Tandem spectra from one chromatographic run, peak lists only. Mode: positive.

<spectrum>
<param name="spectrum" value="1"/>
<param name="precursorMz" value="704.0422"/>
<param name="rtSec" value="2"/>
<moz>645.0115 644.0091 602.0181</moz>
<h>13.4 100.0 13.0</h>
</spectrum>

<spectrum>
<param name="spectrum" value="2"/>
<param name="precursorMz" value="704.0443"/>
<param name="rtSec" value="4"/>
<moz>646.0251 645.0163 644.0109 603.0285 602.0221 592.7429</moz>
<h>3.7 17.5 100.0 5.2 9.4 5.2</h>
</spectrum>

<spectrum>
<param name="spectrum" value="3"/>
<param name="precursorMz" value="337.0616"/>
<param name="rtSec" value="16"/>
<moz>337.0618 279.0558 261.0472 235.0663 233.0497 221.0504 217.0540 204.0245 203.0764 178.0087 175.0460 146.0187 138.0528 132.0031</moz>
<h>100.0 70.7 13.0 11.2 18.9 10.5 9.9 72.2 35.4 23.4 20.3 34.3 17.0 54.3</h>
</spectrum>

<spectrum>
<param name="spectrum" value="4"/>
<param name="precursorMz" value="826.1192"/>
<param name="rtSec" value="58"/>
<moz>624.0338 623.0322 622.0289 540.0024 206.1010 205.0972 189.0752 188.0707 146.0590</moz>
<h>1.9 14.4 100.0 1.2 1.6 12.0 4.7 33.1 2.3</h>
</spectrum>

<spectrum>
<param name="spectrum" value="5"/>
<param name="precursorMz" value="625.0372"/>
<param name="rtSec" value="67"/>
<moz>623.0319 622.0286 558.0176 541.0090 540.0057 477.9893 475.9942 455.9885 415.9713 413.9764 393.9705 331.9547</moz>
<h>17.9 100.0 3.7 1.6 10.9 4.1 2.4 1.8 1.6 1.4 2.4 1.1</h>
</spectrum>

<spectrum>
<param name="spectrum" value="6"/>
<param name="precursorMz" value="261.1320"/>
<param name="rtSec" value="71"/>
<moz>261.1299 142.0522 84.0446</moz>
<h>100.0 5.0 10.8</h>
</spectrum>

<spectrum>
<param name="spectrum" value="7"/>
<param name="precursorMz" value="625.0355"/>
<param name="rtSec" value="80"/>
<moz>623.0322 622.0290 558.0168 541.0089 540.0060 477.9892 475.9937 455.9874 415.9725 413.9766 393.9713 331.9522</moz>
<h>18.1 100.0 3.6 1.6 11.7 4.8 2.4 2.3 1.4 1.6 2.5 1.2</h>
</spectrum>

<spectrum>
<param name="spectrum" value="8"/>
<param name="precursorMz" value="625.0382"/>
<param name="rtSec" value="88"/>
<moz>623.0313 622.0284 558.0164 541.0092 540.0063 477.9900 475.9942 455.9866 415.9724 413.9773 393.9701 331.9547</moz>
<h>17.7 100.0 3.6 1.2 10.9 4.5 2.5 2.2 1.5 1.3 2.3 1.2</h>
</spectrum>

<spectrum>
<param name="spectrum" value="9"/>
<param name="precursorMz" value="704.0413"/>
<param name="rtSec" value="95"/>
<moz>685.9689 645.0162 644.0123 602.0200</moz>
<h>4.7 11.4 100.0 9.5</h>
</spectrum>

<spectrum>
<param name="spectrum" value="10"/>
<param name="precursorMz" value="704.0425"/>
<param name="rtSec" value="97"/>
<moz>645.0104 644.0101 622.0264 602.0333</moz>
<h>16.1 100.0 5.2 13.6</h>
</spectrum>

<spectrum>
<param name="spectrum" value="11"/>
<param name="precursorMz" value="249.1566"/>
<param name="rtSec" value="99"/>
<moz>189.0732 188.0703 170.0604 147.0642 146.0596 145.0870 144.0805 144.0470 143.0758 142.0674 118.0666</moz>
<h>5.4 46.8 9.1 6.3 100.0 5.5 34.3 5.7 11.4 10.2 60.9</h>
</spectrum>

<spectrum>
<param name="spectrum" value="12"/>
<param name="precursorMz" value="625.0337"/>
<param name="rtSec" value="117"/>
<moz>623.0316 622.0286 558.0167 541.0081 540.0063 477.9888 475.9936 455.9877 415.9728 413.9770 393.9706 331.9538</moz>
<h>17.7 100.0 3.4 1.4 10.7 4.1 2.6 1.9 1.4 1.4 2.2 1.2</h>
</spectrum>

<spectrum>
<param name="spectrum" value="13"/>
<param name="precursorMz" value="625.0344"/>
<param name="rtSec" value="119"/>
<moz>623.0314 622.0289 558.0159 541.0084 540.0068 477.9896 475.9939 455.9866 415.9728 413.9767 393.9708 351.9601 331.9530</moz>
<h>17.9 100.0 3.3 1.5 11.4 4.6 2.4 2.0 1.4 1.5 2.3 1.1 1.4</h>
</spectrum>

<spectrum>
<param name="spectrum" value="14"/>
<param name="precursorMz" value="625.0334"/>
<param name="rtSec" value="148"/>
<moz>623.0319 622.0287 558.0173 541.0074 540.0062 477.9887 475.9946 455.9861 415.9730 413.9765 393.9706 331.9537</moz>
<h>17.0 100.0 3.6 1.5 11.3 4.5 2.4 1.9 1.7 1.8 2.3 1.2</h>
</spectrum>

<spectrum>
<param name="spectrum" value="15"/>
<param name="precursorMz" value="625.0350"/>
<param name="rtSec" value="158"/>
<moz>623.0315 622.0287 558.0166 541.0095 540.0067 477.9898 475.9939 455.9876 415.9724 413.9776 393.9709 351.9602 331.9540</moz>
<h>18.2 100.0 3.8 1.6 11.1 4.2 2.5 2.5 1.5 1.5 2.4 1.0 1.3</h>
</spectrum>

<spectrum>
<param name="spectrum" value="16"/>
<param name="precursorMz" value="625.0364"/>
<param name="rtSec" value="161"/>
<moz>623.0317 622.0284 558.0167 541.0083 540.0059 477.9891 475.9933 455.9869 415.9734 413.9758 393.9713 331.9531</moz>
<h>17.4 100.0 3.6 1.6 11.1 4.3 2.3 2.0 1.3 1.6 2.1 1.2</h>
</spectrum>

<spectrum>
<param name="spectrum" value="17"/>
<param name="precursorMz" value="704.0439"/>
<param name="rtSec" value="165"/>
<moz>645.0095 644.0108 602.0189</moz>
<h>16.9 100.0 17.2</h>
</spectrum>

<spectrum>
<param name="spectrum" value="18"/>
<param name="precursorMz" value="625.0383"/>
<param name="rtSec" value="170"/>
<moz>623.0318 622.0286 558.0155 541.0078 540.0060 477.9892 475.9939 455.9869 415.9724 413.9785 393.9707 331.9533</moz>
<h>18.0 100.0 3.7 1.8 11.2 4.6 2.4 2.2 1.3 1.5 2.2 1.5</h>
</spectrum>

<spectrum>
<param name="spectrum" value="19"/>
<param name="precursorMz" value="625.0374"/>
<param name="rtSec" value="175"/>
<moz>623.0316 622.0286 558.0161 541.0078 540.0058 477.9888 475.9934 455.9891 415.9727 413.9764 393.9715 351.9582 331.9547</moz>
<h>17.6 100.0 3.5 1.4 11.3 4.6 2.3 2.1 1.5 1.6 2.4 1.1 1.5</h>
</spectrum>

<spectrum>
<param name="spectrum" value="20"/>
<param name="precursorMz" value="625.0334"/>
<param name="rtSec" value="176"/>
<moz>623.0317 622.0289 558.0170 541.0099 540.0062 477.9889 475.9940 455.9875 415.9720 413.9770 393.9710 331.9538</moz>
<h>17.2 100.0 3.4 1.4 10.8 4.3 2.1 2.1 1.5 1.5 2.1 1.2</h>
</spectrum>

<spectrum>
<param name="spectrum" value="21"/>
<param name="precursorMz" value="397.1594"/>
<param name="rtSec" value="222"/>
<moz>397.1609 361.1820 234.1497 115.9573</moz>
<h>100.0 5.5 3.1 2.9</h>
</spectrum>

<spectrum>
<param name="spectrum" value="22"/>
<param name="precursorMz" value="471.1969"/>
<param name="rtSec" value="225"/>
<moz>471.1970 436.2130 435.2198 353.0934 311.0814 259.1208 218.0224 183.0974 156.0756 156.0090 108.0452</moz>
<h>100.0 1.3 8.0 2.4 3.5 1.1 1.5 1.3 3.8 1.3 1.9</h>
</spectrum>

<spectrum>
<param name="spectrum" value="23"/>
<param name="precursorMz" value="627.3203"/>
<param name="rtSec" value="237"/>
<moz>627.3202 625.0410 624.0353 623.0285 569.3170 560.0168 542.0059 417.9796 354.9493</moz>
<h>53.9 22.3 100.0 4.5 4.6 6.7 12.5 3.0 3.2</h>
</spectrum>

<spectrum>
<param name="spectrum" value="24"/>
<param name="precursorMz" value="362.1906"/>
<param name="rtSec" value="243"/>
<moz>362.1906 267.0523 233.0736</moz>
<h>100.0 28.5 23.5</h>
</spectrum>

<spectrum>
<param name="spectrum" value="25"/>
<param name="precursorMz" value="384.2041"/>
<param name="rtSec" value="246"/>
<moz>384.2032 365.1460 359.6809 233.0737 201.1211</moz>
<h>100.0 6.5 6.8 7.3 6.9</h>
</spectrum>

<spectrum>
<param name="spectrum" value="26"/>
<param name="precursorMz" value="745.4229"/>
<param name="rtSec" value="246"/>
<moz>745.4204 743.3675 705.9697 129.0516</moz>
<h>100.0 1.0 1.0 2.0</h>
</spectrum>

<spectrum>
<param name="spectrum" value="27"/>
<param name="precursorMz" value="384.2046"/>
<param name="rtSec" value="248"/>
<moz>384.2018 331.2127 223.1430 206.1329 205.1709 205.1311 196.1306 184.1531 183.1487 179.1208 178.1195 156.1370 72.0812</moz>
<h>1.4 1.5 2.6 6.0 1.3 100.0 1.3 1.2 12.0 1.8 19.0 8.6 2.3</h>
</spectrum>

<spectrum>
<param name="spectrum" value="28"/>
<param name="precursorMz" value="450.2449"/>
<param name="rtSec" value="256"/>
<moz>450.2443 448.2416 447.7365 447.2348 419.2185 240.1100 233.0669 217.0843 144.0770 133.0865 89.0605</moz>
<h>100.0 2.0 6.1 6.5 1.5 1.7 1.9 1.5 1.7 3.0 2.6</h>
</spectrum>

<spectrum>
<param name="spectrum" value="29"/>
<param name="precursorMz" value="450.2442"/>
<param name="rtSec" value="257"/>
<moz>450.2435 447.7415 447.2391 425.2306 177.1140 144.0741 89.0583</moz>
<h>100.0 7.4 9.3 3.3 5.9 5.6 6.1</h>
</spectrum>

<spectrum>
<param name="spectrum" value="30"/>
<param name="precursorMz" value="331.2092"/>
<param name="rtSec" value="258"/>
<moz>331.2087 329.1931 301.1148 283.1100 256.1154 255.1113 241.0927 240.0887 238.0866 227.1166 227.0830 213.1048 199.1220 83.0787</moz>
<h>100.0 7.6 2.6 1.2 3.1 17.2 4.0 3.5 2.6 8.2 2.9 2.8 1.6 1.2</h>
</spectrum>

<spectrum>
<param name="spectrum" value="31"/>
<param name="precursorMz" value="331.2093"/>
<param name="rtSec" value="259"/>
<moz>331.2093 329.1938 266.9270 256.1138 255.1133 241.0986 227.1193 227.0884 164.9626 135.1164</moz>
<h>100.0 6.4 1.7 1.6 12.0 3.8 4.3 3.0 1.6 2.2</h>
</spectrum>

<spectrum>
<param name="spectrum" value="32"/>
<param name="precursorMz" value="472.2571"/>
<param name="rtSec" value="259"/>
<moz>472.2564 470.2512 469.7447 469.2438 365.1428 290.2123 277.0927 240.1149 221.1397 218.0954 177.1125 133.0853 89.0612</moz>
<h>100.0 1.9 3.9 7.1 0.9 1.5 1.1 0.9 0.9 0.9 1.4 2.8 2.3</h>
</spectrum>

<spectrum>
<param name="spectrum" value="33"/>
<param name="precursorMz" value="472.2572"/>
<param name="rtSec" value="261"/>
<moz>472.2561 469.7508 469.2508 301.0970 290.2156 144.0788 142.9383 89.0605</moz>
<h>100.0 6.1 8.7 3.7 3.8 3.5 4.5 6.5</h>
</spectrum>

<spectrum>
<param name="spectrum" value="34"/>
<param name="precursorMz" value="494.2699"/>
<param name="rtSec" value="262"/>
<moz>494.2693 492.2975 492.1727 491.7657 491.2609 491.1589 469.2549 385.0475 332.2231 251.0812 177.1114 156.0757 144.0779 133.0864</moz>
<h>100.0 2.0 1.3 3.1 5.2 4.8 0.8 0.7 0.8 0.6 0.7 0.7 1.3 2.1</h>
</spectrum>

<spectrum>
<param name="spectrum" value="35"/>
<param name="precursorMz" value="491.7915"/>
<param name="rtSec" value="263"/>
<moz>490.1665 489.1628 455.1822 453.1975 385.0477 332.2205 277.0995 145.0178 144.0776 133.0866 89.0618</moz>
<h>22.3 100.0 5.9 10.9 7.7 5.6 5.4 5.9 6.2 10.6 8.8</h>
</spectrum>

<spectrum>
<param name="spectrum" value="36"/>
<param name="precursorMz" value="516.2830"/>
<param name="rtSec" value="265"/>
<moz>516.2820 514.2781 513.7735 513.2750 385.0512 357.0474 321.1224 177.1130 159.0795 144.0772 142.9377 133.0866 89.0604</moz>
<h>100.0 2.4 1.6 3.5 0.8 0.8 0.7 1.5 0.8 2.4 1.0 1.5 3.1</h>
</spectrum>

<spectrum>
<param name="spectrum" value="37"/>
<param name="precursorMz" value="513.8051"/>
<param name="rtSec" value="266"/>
<moz>511.3151 386.8786 262.1213</moz>
<h>100.0 66.4 57.7</h>
</spectrum>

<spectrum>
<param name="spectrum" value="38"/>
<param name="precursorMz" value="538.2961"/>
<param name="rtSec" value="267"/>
<moz>538.2962 536.7827 536.2897 535.7910 535.2881 177.1097 144.0773 133.0867 89.0610</moz>
<h>100.0 0.6 1.2 2.5 4.1 1.6 1.9 0.9 0.8</h>
</spectrum>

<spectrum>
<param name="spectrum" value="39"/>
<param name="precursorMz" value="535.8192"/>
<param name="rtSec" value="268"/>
<moz>309.1898 177.1154 144.0737 133.0830 89.0595</moz>
<h>32.7 90.0 58.1 35.8 100.0</h>
</spectrum>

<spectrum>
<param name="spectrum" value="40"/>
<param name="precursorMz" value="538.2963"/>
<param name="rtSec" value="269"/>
<moz>538.2930 535.7893 523.2966 269.1889 144.0764 133.0863 89.0599</moz>
<h>100.0 4.1 2.2 1.9 2.3 3.4 2.9</h>
</spectrum>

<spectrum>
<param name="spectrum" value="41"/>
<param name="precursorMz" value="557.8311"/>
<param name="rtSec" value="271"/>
<moz>177.1119 123.0791</moz>
<h>100.0 58.1</h>
</spectrum>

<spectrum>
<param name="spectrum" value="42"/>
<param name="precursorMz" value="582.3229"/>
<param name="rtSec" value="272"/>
<moz>582.3223 580.3234 579.8126 579.3194 558.0112 557.2960 166.0886 144.0770 133.0857 89.0600</moz>
<h>100.0 0.8 1.0 2.1 0.6 0.5 1.8 1.8 2.0 1.7</h>
</spectrum>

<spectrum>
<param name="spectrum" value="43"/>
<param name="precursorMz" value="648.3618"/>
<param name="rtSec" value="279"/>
<moz>648.3600 221.1351 177.1122 133.0859 89.0568</moz>
<h>100.0 4.9 7.9 5.1 5.8</h>
</spectrum>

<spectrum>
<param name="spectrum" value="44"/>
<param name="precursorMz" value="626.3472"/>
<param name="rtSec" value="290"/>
<moz>626.3453 624.3434 624.0343 623.0326 622.0297 559.0190 542.0127 541.0084 539.9993 478.9917 477.9876 415.9748 414.3048 413.9788</moz>
<h>8.9 1.8 28.5 100.0 4.3 3.1 3.0 10.4 2.3 3.5 2.8 1.7 2.7 1.8</h>
</spectrum>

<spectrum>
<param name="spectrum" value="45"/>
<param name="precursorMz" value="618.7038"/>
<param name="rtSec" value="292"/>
<moz>558.0153 541.0096 540.0062 477.9899 475.9923 455.9879 415.9727 413.9771 393.9707 351.9592 333.9514 331.9529 289.9420 269.9353</moz>
<h>33.5 10.3 100.0 35.6 22.6 20.2 12.6 16.3 20.0 10.5 4.8 11.2 5.4 5.6</h>
</spectrum>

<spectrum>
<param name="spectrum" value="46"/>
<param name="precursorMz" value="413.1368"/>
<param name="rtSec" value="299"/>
<moz>271.2051 254.1997 253.1972 225.1667 214.1723 213.1614 197.1328 147.1141 144.9430 142.9387</moz>
<h>15.2 5.9 18.2 6.1 5.3 14.6 16.1 6.3 6.0 100.0</h>
</spectrum>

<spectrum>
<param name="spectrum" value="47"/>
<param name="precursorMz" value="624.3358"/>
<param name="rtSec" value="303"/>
<moz>622.0287 558.0163 541.0093 540.0068 477.9903 475.9936 455.9857 415.9724 413.9769 393.9708</moz>
<h>100.0 3.2 1.2 10.5 3.7 2.2 2.0 1.4 1.5 2.3</h>
</spectrum>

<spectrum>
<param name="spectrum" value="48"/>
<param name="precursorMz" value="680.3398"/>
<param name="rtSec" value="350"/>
<moz>680.3353 678.3232 506.3184 505.3116 504.3053 503.2970 502.2935</moz>
<h>17.4 26.8 5.6 11.8 38.8 32.7 100.0</h>
</spectrum>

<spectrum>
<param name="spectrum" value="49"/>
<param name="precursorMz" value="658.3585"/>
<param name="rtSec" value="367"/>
<moz>484.3418 466.3289 465.3199 464.3152 450.3256 449.3229 448.3214 446.3033 355.2635 340.2715 339.2688 337.2501 321.2589 110.0608</moz>
<h>7.8 24.4 7.2 19.8 5.8 27.2 100.0 4.8 8.6 11.6 48.3 8.8 9.1 17.5</h>
</spectrum>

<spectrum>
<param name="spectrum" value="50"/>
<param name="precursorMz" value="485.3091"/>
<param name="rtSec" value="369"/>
<moz>485.3073 483.2952 95.0849</moz>
<h>100.0 11.4 3.6</h>
</spectrum>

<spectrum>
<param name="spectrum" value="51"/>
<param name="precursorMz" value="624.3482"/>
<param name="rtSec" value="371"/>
<moz>622.0287 558.0176 540.0060 477.9888 475.9938 455.9877 449.2537 415.9730 413.9768 393.9710 331.9531 273.2213 256.2140 255.2109</moz>
<h>100.0 3.5 10.8 4.2 2.1 1.8 2.4 1.3 1.3 2.2 1.4 3.4 2.6 12.8</h>
</spectrum>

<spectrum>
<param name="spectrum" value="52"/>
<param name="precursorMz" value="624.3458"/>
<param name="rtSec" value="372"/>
<moz>622.0288 558.0162 541.0094 540.0062 477.9888 475.9942 455.9892 449.2529 413.9773 393.9711 273.2213 256.2144 255.2109 147.1167</moz>
<h>100.0 4.1 1.8 12.0 4.8 2.6 2.3 3.6 1.8 2.9 5.5 4.9 24.0 1.9</h>
</spectrum>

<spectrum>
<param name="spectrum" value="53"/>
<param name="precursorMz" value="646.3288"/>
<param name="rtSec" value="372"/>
<moz>646.3256 644.0038 512.3009 511.3044 471.3013 470.2957 469.2925 452.2847 451.2826 217.0321 199.0190 179.0660</moz>
<h>12.3 2.1 1.7 6.4 3.7 31.3 100.0 2.6 15.9 1.3 1.3 2.4</h>
</spectrum>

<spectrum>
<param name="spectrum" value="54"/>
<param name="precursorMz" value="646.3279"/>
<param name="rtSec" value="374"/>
<moz>646.3224 644.0176 511.3100 471.3035 470.2979 469.2924 452.2871 451.2817 217.0335 179.0674</moz>
<h>9.7 4.3 3.8 6.4 26.2 100.0 10.8 11.0 6.5 7.6</h>
</spectrum>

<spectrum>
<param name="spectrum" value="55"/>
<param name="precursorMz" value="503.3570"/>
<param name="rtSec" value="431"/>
<moz>503.3549 488.3426 487.3346 468.2978 467.2912 443.2032 423.0595</moz>
<h>100.0 3.9 7.3 5.7 11.5 8.4 3.6</h>
</spectrum>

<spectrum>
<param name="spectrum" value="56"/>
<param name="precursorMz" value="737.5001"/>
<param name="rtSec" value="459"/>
<moz>737.5018 703.3445 345.2367</moz>
<h>100.0 2.6 1.9</h>
</spectrum>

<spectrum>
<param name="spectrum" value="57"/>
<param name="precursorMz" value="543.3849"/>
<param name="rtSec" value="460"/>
<moz>543.3879 541.8475 541.3486 343.2248 215.1298</moz>
<h>100.0 10.9 5.4 3.5 4.4</h>
</spectrum>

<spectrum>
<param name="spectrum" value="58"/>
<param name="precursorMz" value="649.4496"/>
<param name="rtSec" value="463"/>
<moz>649.4504 646.3986 371.1889 343.2237 321.2391 194.9343 139.0100</moz>
<h>100.0 4.0 3.2 3.3 5.3 3.4 3.0</h>
</spectrum>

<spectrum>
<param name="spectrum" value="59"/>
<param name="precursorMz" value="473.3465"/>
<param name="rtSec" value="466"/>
<moz>473.3449 395.1594 355.2129 343.2216 140.0383</moz>
<h>100.0 4.3 4.4 5.5 8.8</h>
</spectrum>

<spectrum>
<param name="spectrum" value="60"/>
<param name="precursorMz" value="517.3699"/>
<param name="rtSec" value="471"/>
<moz>517.3705 397.1664 343.2227 237.1198</moz>
<h>100.0 3.9 20.0 3.5</h>
</spectrum>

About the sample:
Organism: Homo sapiens
Instrument: maXis
Preparation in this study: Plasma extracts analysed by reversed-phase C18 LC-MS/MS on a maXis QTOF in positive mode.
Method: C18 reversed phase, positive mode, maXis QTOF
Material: blood plasma
Data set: ONR - Human-Plasma - QTOF
MassIVE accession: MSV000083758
